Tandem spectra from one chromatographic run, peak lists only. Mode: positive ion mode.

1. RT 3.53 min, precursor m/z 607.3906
strong (>30%): 169.1351 197.1310 213.1263 296.2005 395.2691
medium (5-30%): 198.1328 214.1279 297.2019 367.2727 396.2707

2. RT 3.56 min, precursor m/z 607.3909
strong (>30%): 169.1352 197.1310 213.1264 296.2005 395.2690
medium (5-30%): 198.1328 214.1280 297.2017 367.2725 396.2705

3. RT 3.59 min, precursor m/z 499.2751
strong (>30%): 110.0717 129.1013 133.0863 187.1080 197.1260 200.1374 215.1378 229.1526 272.1412 497.2355

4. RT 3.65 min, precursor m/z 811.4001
strong (>30%): 204.0863 215.1375 274.0917
medium (5-30%): 126.0551 179.0330 186.0761 197.0428 275.0943 292.1042 751.4344

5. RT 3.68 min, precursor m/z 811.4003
strong (>30%): 186.0753 204.0862 274.0913
medium (5-30%): 126.0550 144.0648 167.0336 168.0644 215.1376 292.1026 751.4291

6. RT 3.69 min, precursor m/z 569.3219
strong (>30%): 212.0670 229.0932 328.1599
medium (5-30%): 184.0722 186.1230 201.0976 255.1453 272.1719 285.0199 566.2842

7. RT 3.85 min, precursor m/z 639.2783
strong (>30%): 110.0715 120.0800 146.0248 163.0394 213.1203 215.1358 244.1285 270.1403 508.1854 526.2019

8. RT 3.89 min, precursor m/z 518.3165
strong (>30%): 110.0695 120.0782 159.1131 169.0979 173.1252 187.1074 187.1436 201.1226 233.1496 398.1672

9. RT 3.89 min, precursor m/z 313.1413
strong (>30%): 139.0496 145.0163 161.0650 163.0273 189.0445 233.0704 251.0814 269.1160 291.1272 313.1412

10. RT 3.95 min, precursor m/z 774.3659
strong (>30%): 136.0755 223.1070 235.1069 251.1061 299.1334 306.1444 320.1250 754.4378 755.4359 774.3635

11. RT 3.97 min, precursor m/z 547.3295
strong (>30%): 120.0804 136.0760 159.0886 187.1057 201.1211 213.1213 215.1372 229.1180 245.1122 535.7593

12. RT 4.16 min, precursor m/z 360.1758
strong (>30%): 120.0802 147.0450 147.1132 161.0662 184.0734 189.0427 199.1795 203.1357 357.6668 360.1786

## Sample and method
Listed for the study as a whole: Homo sapiens, Rattus norvegicus
Instrument: maXis
Preparation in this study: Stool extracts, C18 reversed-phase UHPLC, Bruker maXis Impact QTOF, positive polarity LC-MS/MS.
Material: stool
Method: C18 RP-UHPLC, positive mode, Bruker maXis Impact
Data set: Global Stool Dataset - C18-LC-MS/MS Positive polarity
